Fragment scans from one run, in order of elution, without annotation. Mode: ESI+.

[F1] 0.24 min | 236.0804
89.061 2, 111.045 8,
129.056 2, 155.070 32,
163.028 15, 169.935 18,
173.081 11, 177.056 3,
181.064 3, 183.912 21,
185.927 9, 193.100 8,
201.926 27, 203.938 27,
213.922 100, 214.088 6,
214.926 10, 217.109 3,
219.933 11, 229.077 3,
231.933 19, 236.080 35

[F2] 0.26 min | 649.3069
87.079 4, 88.075 4,
111.045 7, 155.070 100,
173.083 22, 217.110 33,
649.314 11

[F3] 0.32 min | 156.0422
83.050 12, 97.008 36,
101.060 8, 106.992 34,
110.071 68, 111.045 8,
111.969 9, 113.964 10,
114.091 18, 115.964 23,
116.968 14, 118.964 7,
125.003 100, 126.956 16,
130.063 8, 130.983 14,
132.978 31, 133.950 11,
133.975 10, 144.966 14,
151.961 10, 156.042 53

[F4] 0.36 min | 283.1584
80.949 10, 84.961 14,
89.056 17, 89.060 81,
99.081 11, 114.093 54,
133.086 30, 152.058 12,
177.974 10, 180.102 15,
180.122 20, 220.082 13,
239.151 19, 245.186 100,
246.192 23, 265.156 15,
281.138 11

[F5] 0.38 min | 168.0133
84.960 6, 116.966 16,
129.985 2, 130.982 52,
131.982 5, 132.978 2,
142.982 2, 144.001 4,
144.997 100, 145.997 11,
146.993 12

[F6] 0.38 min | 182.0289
80.946 2, 90.948 7,
113.964 100, 116.966 16,
130.982 20, 131.954 2,
131.974 56, 132.959 3,
141.958 16, 144.997 15,
155.974 4, 156.997 9,
158.017 4, 159.013 98,
159.969 24, 160.013 11,
161.009 4, 177.956 2

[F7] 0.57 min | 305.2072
100.071 6, 100.077 27,
111.045 5, 112.077 6,
114.093 8, 128.107 45,
130.088 24, 142.124 5,
147.071 5, 155.072 10,
158.119 9, 166.858 4,
174.115 31, 197.894 6,
202.143 44, 217.109 10,
253.884 32, 263.906 12,
305.206 100

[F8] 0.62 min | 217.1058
83.050 7, 83.086 1,
85.065 2, 87.044 2,
89.024 1, 89.060 4,
101.060 6, 111.044 23,
112.048 2, 113.060 1,
114.091 1, 116.107 2,
127.075 2, 129.055 10,
155.070 47, 156.073 6,
173.081 31, 174.084 3,
194.943 11, 195.944 1,
199.096 3, 217.105 100

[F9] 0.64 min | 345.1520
82.041 2, 95.011 1,
96.921 1, 155.070 11,
173.082 6, 322.869 7,
345.152 100

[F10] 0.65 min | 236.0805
84.961 3, 111.045 5,
129.056 3, 155.070 42,
156.075 3, 159.068 3,
163.030 17, 169.933 21,
173.083 13, 177.057 3,
181.040 3, 183.912 17,
193.100 8, 201.923 27,
203.938 27, 213.922 100,
214.085 14, 214.924 10,
217.108 4, 219.934 11,
231.932 18, 236.080 51

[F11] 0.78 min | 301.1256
81.071 3, 84.961 2,
102.092 45, 123.117 19,
128.973 1, 145.051 3,
155.072 3, 162.078 6,
184.172 2, 195.914 1,
202.107 17, 219.106 2,
267.859 2, 301.125 100

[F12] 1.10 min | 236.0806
83.050 3, 101.061 5,
111.045 8, 129.056 3,
155.070 35, 163.028 15,
169.933 22, 173.081 15,
181.039 3, 181.064 3,
183.915 23, 185.930 9,
193.099 6, 201.926 31,
203.938 23, 213.922 100,
214.089 13, 214.927 9,
219.933 13, 229.077 3,
231.933 18, 236.080 53

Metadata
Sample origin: Homo sapiens
Instrument: Q Exactive
Preparation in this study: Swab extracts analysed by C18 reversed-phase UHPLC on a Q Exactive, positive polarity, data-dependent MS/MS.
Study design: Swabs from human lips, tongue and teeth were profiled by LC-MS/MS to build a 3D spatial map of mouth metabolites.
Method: C18 RP-UHPLC, Q Exactive, positive mode
Material: mouth swab
Study: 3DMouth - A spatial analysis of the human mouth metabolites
